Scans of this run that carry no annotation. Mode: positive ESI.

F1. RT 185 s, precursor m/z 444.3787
59.0625 43
100.1120 75
121.0702 103
221.1374 56
310.2150 506
311.2937 282
315.1804 200
315.1909 100
323.2239 447
324.2252 999
384.2444 55
384.2624 184
384.2892 469
427.2809 78
427.3023 175
444.3759 79

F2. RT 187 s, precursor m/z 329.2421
98.9852 999
174.9919 348
176.9904 172
250.9933 43
251.0027 202
252.9955 398
253.0162 150

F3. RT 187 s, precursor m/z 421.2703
113.0032 999
169.0278 611
321.1427 241

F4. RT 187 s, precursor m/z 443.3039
309.2125 380
323.2247 999
383.2494 270
383.2813 57

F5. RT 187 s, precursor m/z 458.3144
206.0021 81
324.1830 409
327.2813 205
336.1848 156
338.2022 999
398.2610 170

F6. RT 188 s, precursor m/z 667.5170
309.2099 226
323.2259 173
383.2400 23
607.4924 117
649.5142 18
667.5162 999

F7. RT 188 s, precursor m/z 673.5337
329.2419 999
367.2844 174
389.2615 56
673.5333 596

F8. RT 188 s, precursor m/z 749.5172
385.2802 52
391.2009 18
405.2248 187
405.2992 71
465.2419 325
615.4459 22
615.4792 44
629.4642 22
629.4896 122
667.5123 69
689.4741 273
689.4967 376
689.5208 218
749.5235 999

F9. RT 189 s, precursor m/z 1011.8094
309.2099 77
667.5182 999
727.5397 105
1011.8119 851

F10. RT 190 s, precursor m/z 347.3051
81.0687 71
98.9856 209
174.9898 173
254.0103 251
254.2542 84
264.1006 128
287.9733 133
329.2849 999
330.0134 381
330.0295 48
330.2346 191

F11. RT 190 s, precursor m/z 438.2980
112.9992 113
169.0260 589
421.2708 999
438.2955 316

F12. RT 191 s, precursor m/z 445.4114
165.0963 30
173.9821 23
310.2090 26
311.2124 88
315.1760 40
315.1892 21
316.1861 73
323.2228 32
324.2271 85
325.2257 176
327.2227 53
341.0207 11
367.2692 11
385.2400 69
385.2824 46
427.2442 12
427.2565 36
428.2954 24
428.3140 108
445.4157 999

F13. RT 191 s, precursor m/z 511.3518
59.0628 167
124.9950 28
184.0674 17
185.0856 17
511.3523 999

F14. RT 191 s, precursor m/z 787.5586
309.2097 171
367.2808 77
383.2462 95
443.2582 999
635.4822 71
653.5093 47
667.5141 50
727.5405 267
787.5610 574

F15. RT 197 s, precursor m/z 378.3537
98.9731 149
123.1158 125
256.9635 825
257.9699 999
257.9995 121
258.9548 242
279.0871 251
279.1048 63
318.0218 201
361.3468 357
361.3562 214

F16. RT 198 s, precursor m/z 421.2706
113.0030 123
169.0271 666
256.9849 82
257.0013 103
338.9631 107
421.2747 999

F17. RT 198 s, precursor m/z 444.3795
59.0637 123
59.0713 26
73.0292 29
315.1826 182
323.2216 231
384.2511 134
427.2960 71
427.3128 68
444.3804 999

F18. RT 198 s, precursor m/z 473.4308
59.0629 100
88.1136 288
166.0918 45
315.1839 92
316.1711 354
413.2661 999
428.3178 72
473.4297 808

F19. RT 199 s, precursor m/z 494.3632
163.0652 96
237.0823 828
297.0849 172
341.0229 957
355.0706 47
429.0970 337
434.2239 104
445.1074 396
445.1239 999
445.1458 158
477.1508 273
494.3589 441

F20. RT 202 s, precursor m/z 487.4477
307.2501 70
329.2434 121
367.2654 51
427.2812 999
451.3780 41
469.3887 62

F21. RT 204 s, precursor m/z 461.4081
123.1157 50
167.0592 29
280.9296 47
322.2762 60
340.9940 21
355.2346 42
388.3229 190
400.9768 34
419.3731 34
443.2725 35
443.3519 94
461.4135 999

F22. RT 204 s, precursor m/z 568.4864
59.0603 12
88.1136 53
89.0628 20
133.0853 73
327.2003 29
508.2343 36
508.2607 36
550.4318 12
551.4542 294
568.4786 999

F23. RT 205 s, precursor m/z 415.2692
88.1129 17
98.9813 17
119.0875 78
294.9247 24
295.1989 59
326.9991 46
355.1287 16
415.2693 999

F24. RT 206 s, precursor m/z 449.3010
59.0622 999
194.9583 53
238.9482 44

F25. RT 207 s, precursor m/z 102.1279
60.0470 348
60.0843 201
102.1298 999

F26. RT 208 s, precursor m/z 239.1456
84.0821 468
102.0941 258
105.0343 785
110.0233 268
127.0494 288
170.0836 999

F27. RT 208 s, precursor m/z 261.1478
88.1169 314
98.9801 999
201.0631 475

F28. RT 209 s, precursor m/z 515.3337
125.1080 60
303.2612 94
322.9970 32
400.8971 36
453.3336 127
455.3207 77
471.3397 591
515.3318 999

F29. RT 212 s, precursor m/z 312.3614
57.0724 52
73.0300 145
88.1120 38
89.0625 63
121.0648 99
133.0854 128
165.0889 69
177.1102 37
183.0701 38
183.1009 570
191.9293 27
205.1088 29
211.1413 28
221.1178 61
227.1409 36
239.1480 488
249.1321 48
267.1437 226
295.1400 41
295.1878 134
295.2213 33
312.3632 999

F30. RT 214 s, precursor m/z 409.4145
71.0880 44
113.1324 43
149.0232 999
150.0260 511
167.0347 170
168.0374 64
279.1600 58
280.1624 129
392.2876 905
409.4135 48

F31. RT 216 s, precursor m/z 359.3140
190.9269 66
192.9448 67
238.9240 56
238.9317 93
240.9913 75
285.1292 41
298.9474 119
299.1443 104
299.1535 62
341.2966 67
342.0945 999

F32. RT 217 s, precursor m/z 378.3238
79.0537 21
84.0827 43
88.1153 27
98.9728 46
123.0841 45
123.1176 74
123.1296 19
149.0209 28
150.0280 21
256.9654 421
257.9669 452
275.9746 29
279.0899 276
297.0133 30
318.0250 52
361.1933 44
361.3240 19
378.3239 999

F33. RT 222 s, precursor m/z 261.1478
54.9867 45
98.9763 999
99.9786 243
99.9902 122
139.9941 72
141.0431 217
158.9955 345
159.0337 345
159.9699 77
160.0390 193
176.1230 81
200.9718 43
201.0602 345
202.1119 130

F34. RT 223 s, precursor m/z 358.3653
152.0612 73
165.0673 52
229.0420 72
341.0936 999

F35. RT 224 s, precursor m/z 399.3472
57.0753 44
199.0762 208
256.9653 662
299.1664 394
338.9684 999
338.9904 58
339.0061 133
381.2279 45
399.3476 755

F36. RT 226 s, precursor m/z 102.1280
60.0473 313
60.0850 180
102.1301 999

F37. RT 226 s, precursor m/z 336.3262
55.0626 33
67.0569 24
88.1141 69
97.1031 29
109.1032 123
121.1029 32
125.1292 33
149.1253 36
161.1315 19
203.1758 42
245.2221 69
249.2200 93
301.2915 273
319.2954 442
336.3236 999

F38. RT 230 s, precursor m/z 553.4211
59.0645 173
493.2391 32
553.4154 999
553.4292 474

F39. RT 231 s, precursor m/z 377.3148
98.9770 58
196.9244 52
256.9651 999
317.0244 149
377.3130 234

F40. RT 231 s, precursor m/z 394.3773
58.0741 41
59.0632 188
71.0885 98
89.0621 51
149.0257 393
150.0276 317
151.0292 999
152.0315 294
169.0403 70
195.1218 108
229.9180 90
377.2669 555
377.3386 243

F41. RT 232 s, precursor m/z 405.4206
123.1089 9
149.0205 29
237.2324 18
241.0242 18
368.8007 15
388.1795 65
405.4211 999

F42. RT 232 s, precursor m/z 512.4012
133.0862 47
221.1358 61
327.1990 276
379.3567 179
383.2841 40
431.3479 63
477.3636 67
495.3541 68
495.3719 68
512.4083 999

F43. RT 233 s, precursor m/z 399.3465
199.0787 75
256.9597 232
256.9701 62
279.0416 97
299.1576 234
299.1770 75
338.9704 999
339.0095 142
381.3060 85

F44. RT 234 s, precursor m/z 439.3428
214.9475 314
256.9650 38
318.9757 43
422.3308 49
439.3455 999

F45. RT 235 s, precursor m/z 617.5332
88.1128 83
498.1402 15
499.1570 61
529.2773 20
530.4338 45
558.1721 285
615.5587 22
617.5312 999

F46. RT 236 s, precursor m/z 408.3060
121.0265 42
149.0234 999
167.0329 197
261.1487 44
279.1525 54
279.1687 67
391.2851 976

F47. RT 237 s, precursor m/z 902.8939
689.2400 44
767.2864 100
807.3167 77
885.3648 999
886.3677 454

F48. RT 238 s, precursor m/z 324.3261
88.1102 211
139.0206 53
160.0477 28
223.1058 286
282.1725 76
324.3301 999

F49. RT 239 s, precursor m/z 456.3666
127.0746 103
175.1411 67
315.2941 54
317.3123 126
333.3154 407
351.3222 326
361.3169 183
379.3229 59
379.3538 79
395.3576 60
421.3358 249
439.3452 999
456.3708 921

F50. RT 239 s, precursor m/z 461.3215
377.0605 117
417.3199 41
417.3516 41
461.3193 999

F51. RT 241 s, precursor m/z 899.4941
885.3912 43
890.4255 43
891.3795 999

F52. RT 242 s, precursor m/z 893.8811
689.2405 100
767.2947 94
807.3186 70
885.3680 999
886.3765 114
893.8867 97

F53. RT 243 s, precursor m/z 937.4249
689.2278 121
689.2601 53
729.2744 63
767.2849 217
807.3122 111
885.3701 999
886.3668 117
902.3659 57
902.4042 47
937.4309 88

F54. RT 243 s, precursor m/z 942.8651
552.4117 82
807.2997 74
807.3339 50
885.3346 78
885.3839 221
904.3413 934
904.8408 206
904.8660 52
934.3513 107
942.8632 999

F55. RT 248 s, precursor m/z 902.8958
767.2875 91
807.3196 64
885.3662 999
886.3688 380

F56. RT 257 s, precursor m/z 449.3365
59.0638 273
344.9633 24
350.3430 36
449.3390 999

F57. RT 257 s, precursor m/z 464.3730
74.0974 999
88.1163 344
431.1081 254

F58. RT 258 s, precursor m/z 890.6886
263.2350 25
307.2614 315
381.2950 23
575.4113 398
855.6219 34
855.6671 141
873.6412 110
873.6701 298
890.6943 999

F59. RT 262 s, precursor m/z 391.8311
149.0234 999
167.0337 133
279.1597 65

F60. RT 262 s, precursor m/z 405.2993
149.0234 522
222.8725 393
282.9125 221
284.9531 999
405.3004 397

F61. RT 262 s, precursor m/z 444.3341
121.0595 115
133.0868 52
233.1864 23
254.9658 95
315.1750 292
384.0150 29
409.3824 91
427.2995 293
444.3368 999

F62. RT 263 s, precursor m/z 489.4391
57.0732 14
81.0725 10
123.1169 28
160.9930 37
163.0344 14
167.0762 14
204.9803 57
317.1086 104
350.2966 45
350.3137 14
359.1938 23
377.1259 21
416.3560 215
429.2438 35
472.3221 95
472.3371 63
489.4408 999

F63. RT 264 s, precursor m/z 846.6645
307.2610 433
425.3331 69
457.2703 36
531.3906 539
587.5078 67
811.6197 69
811.6365 79
829.6382 668
846.6663 999

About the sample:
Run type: pooled QC
Method: QTOF positive mode
Project: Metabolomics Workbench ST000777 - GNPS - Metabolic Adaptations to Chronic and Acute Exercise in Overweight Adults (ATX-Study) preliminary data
